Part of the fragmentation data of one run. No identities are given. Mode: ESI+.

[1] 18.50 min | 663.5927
652.6959 : 4
647.3569 : 14
644.5464 : 4
640.2958 : 5
638.8981 : 6
608.4048 : 22
607.2576 : 43
600.0620 : 5
588.3656 : 4
552.2691 : 18
551.2407 : 31
550.2063 : 5
549.3040 : 33
545.3077 : 7
544.3480 : 26
543.3175 : 100
518.6028 : 4
497.1613 : 5
495.1615 : 10
494.0677 : 4
434.6782 : 5
337.1444 : 5
336.1408 : 14

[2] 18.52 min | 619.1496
602.4397 : 4
596.2953 : 4
595.4459 : 4
564.9608 : 4
539.2617 : 16
519.6552 : 5
501.2773 : 10
500.2971 : 30
499.2994 : 100
456.2656 : 6
423.3980 : 5
421.1830 : 6
393.1237 : 5

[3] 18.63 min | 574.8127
558.6108 : 7
556.5109 : 6
555.1478 : 6
550.2761 : 8
548.1591 : 7
539.4905 : 8
534.5922 : 13
534.2748 : 10
533.6296 : 9
532.6381 : 22
532.1132 : 21
529.9821 : 15
528.7291 : 20
528.0933 : 8
527.6935 : 32
521.9659 : 6
516.0295 : 10
515.7427 : 10
514.6923 : 15
514.1429 : 9
513.6835 : 37
496.1815 : 13
495.1650 : 26
472.3343 : 7
471.2357 : 11
456.2008 : 10
455.2934 : 100
317.1779 : 8

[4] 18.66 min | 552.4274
523.7490 : 19
523.4681 : 19
522.8151 : 13
521.6456 : 14
520.8522 : 14
507.0270 : 14
500.7362 : 12
494.3092 : 12
493.6770 : 16
493.3801 : 10
493.1461 : 19
492.8398 : 18
492.4402 : 17
491.9232 : 14
491.5767 : 12
491.3232 : 20
490.8482 : 21
490.1976 : 10
489.4719 : 15
489.0821 : 22
479.1632 : 19
473.9391 : 14
473.1282 : 11
472.7846 : 14
455.2009 : 23
362.8264 : 17
361.8792 : 100
359.9038 : 15

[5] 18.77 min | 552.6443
534.1831 : 9
523.9792 : 12
523.4176 : 6
523.0198 : 6
512.7265 : 6
511.7080 : 6
496.1841 : 6
495.9428 : 6
495.5506 : 17
495.0525 : 13
494.3924 : 7
493.9601 : 13
492.9821 : 12
492.6606 : 20
491.9770 : 9
491.6997 : 12
491.2974 : 7
491.0487 : 14
490.4749 : 8
490.0382 : 6
475.3194 : 10
473.5486 : 7
473.1805 : 13
472.6604 : 6
362.9012 : 14
361.8795 : 100
360.9102 : 6
359.9436 : 8

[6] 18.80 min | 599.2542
589.8346 : 48
580.4274 : 100
579.5533 : 45
578.2164 : 34
578.0148 : 43
575.7151 : 37
573.4420 : 37
572.4618 : 40
570.5841 : 41
569.8698 : 80
567.6500 : 68
562.3654 : 38
556.4171 : 42
555.0917 : 37
554.6302 : 91
553.9894 : 55
551.7061 : 77
547.2418 : 45
544.5573 : 52
539.1101 : 91
538.4661 : 43
500.9569 : 47
489.1786 : 38
478.5529 : 36
465.8345 : 34
443.8327 : 44
439.0545 : 39
353.7405 : 42

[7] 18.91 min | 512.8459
511.1989 : 100
510.5044 : 23
509.4257 : 31
506.3436 : 40
505.1532 : 41
503.3552 : 24
503.0650 : 22
497.0396 : 23
495.0527 : 52
494.4840 : 24
494.3076 : 28
493.0407 : 49
492.5650 : 26
491.1043 : 37
488.2609 : 32
487.8925 : 34
486.7108 : 27
486.2457 : 32
485.8305 : 22
481.7720 : 20
467.1728 : 23
465.7037 : 29
455.1122 : 52
454.1667 : 24
434.1355 : 36
430.6848 : 23
423.6791 : 23
410.3034 : 21

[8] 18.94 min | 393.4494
393.4539 : 18
391.8411 : 19
385.1592 : 24
377.2892 : 33
376.2667 : 100
375.2305 : 49
373.8241 : 25
371.8161 : 23
369.0530 : 18
352.1729 : 28
335.2439 : 56
334.1427 : 31
323.1987 : 22
322.1958 : 27
309.1994 : 23
295.0721 : 26
291.2766 : 29
269.1442 : 37
268.1167 : 75
267.1406 : 59
252.1083 : 19
251.1766 : 79
229.1225 : 28
215.9906 : 22
205.1213 : 31
155.0935 : 28
135.0924 : 18
134.0905 : 22

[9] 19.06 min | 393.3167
378.2706 : 16
377.2618 : 17
376.2757 : 64
375.2408 : 14
374.2406 : 14
365.3968 : 21
353.1237 : 10
351.1937 : 18
335.1110 : 30
309.1747 : 13
291.1155 : 15
281.0214 : 15
269.2136 : 16
268.1193 : 100
267.0378 : 36
252.0219 : 12
251.1982 : 29
249.1249 : 21
242.1469 : 16
230.1465 : 10
219.1472 : 15
201.0215 : 10
198.0550 : 13
197.1058 : 26
173.0522 : 18
171.0493 : 17
166.9727 : 11
133.9943 : 13

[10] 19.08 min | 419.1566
417.1661 : 24
408.2747 : 48
405.0536 : 68
403.1785 : 23
402.3787 : 19
402.1584 : 36
402.0052 : 38
400.2092 : 29
397.1350 : 31
379.7156 : 22
379.2093 : 18
333.9906 : 29
330.2408 : 19
295.1788 : 35
275.0848 : 20
259.2091 : 18
257.0219 : 34
245.0413 : 40
244.0488 : 77
233.9591 : 24
216.2608 : 13
215.9985 : 73
212.1786 : 24
210.0529 : 31
182.9919 : 28
182.1155 : 25
149.0329 : 14
134.0312 : 100

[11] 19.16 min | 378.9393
335.9591 : 19
334.1391 : 60
324.3344 : 21
309.1650 : 71
307.2061 : 19
297.0853 : 30
296.1445 : 19
295.1666 : 58
285.1786 : 21
271.2113 : 17
269.2847 : 20
269.0919 : 18
257.1970 : 17
255.1272 : 37
253.0588 : 100
252.0862 : 25
239.1338 : 41
238.2971 : 27
227.2421 : 20
213.0547 : 24
199.0359 : 21
197.0168 : 22
191.0614 : 20
185.1414 : 23
171.0070 : 28
160.0899 : 21
159.1151 : 48
130.0215 : 17

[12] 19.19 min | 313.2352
294.8030 : 30
283.7719 : 54
267.1159 : 100
257.0961 : 17
256.0530 : 95
251.1151 : 25
241.1778 : 87
239.2076 : 35
237.2434 : 39
236.9948 : 52
231.0828 : 14
229.1136 : 13
219.2557 : 55
218.9901 : 29
210.9904 : 25
209.1786 : 22
204.8675 : 54
203.2322 : 66
194.9587 : 29
190.0845 : 59
188.1781 : 68
175.0532 : 54
157.0224 : 20
135.1470 : 45
123.0613 : 92
116.0218 : 43
113.0728 : 14
109.0575 : 47

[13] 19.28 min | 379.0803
357.6804 : 26
344.7753 : 20
334.0527 : 19
309.2019 : 56
309.0517 : 63
295.1873 : 74
293.2266 : 24
267.8121 : 28
255.1447 : 54
254.1448 : 82
253.1308 : 71
246.1472 : 17
245.1469 : 44
217.0739 : 23
215.1186 : 51
212.9811 : 52
211.1739 : 48
199.1670 : 22
195.0570 : 21
186.1533 : 38
185.0546 : 31
173.0222 : 21
171.1051 : 100
159.0631 : 31
157.0063 : 50
147.1158 : 20
146.0833 : 18
125.1155 : 40

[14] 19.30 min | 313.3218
299.1468 : 25
295.1564 : 100
288.8339 : 19
281.1769 : 17
278.2405 : 38
277.1780 : 11
269.7089 : 24
268.9597 : 27
267.0828 : 7
259.1154 : 19
257.2484 : 42
238.8663 : 12
229.9891 : 7
228.1144 : 8
222.8326 : 10
219.1778 : 19
214.0223 : 24
211.0834 : 6
117.1160 : 17
103.1066 : 59

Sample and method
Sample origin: Fungi
Instrument: amaZon X
Preparation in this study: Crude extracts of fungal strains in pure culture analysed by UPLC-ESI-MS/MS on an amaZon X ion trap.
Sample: method: UPLC-ESI-MS/MS, amaZon X; material: crude extract of pure fungal culture; setting: root endosphere isolate
Study: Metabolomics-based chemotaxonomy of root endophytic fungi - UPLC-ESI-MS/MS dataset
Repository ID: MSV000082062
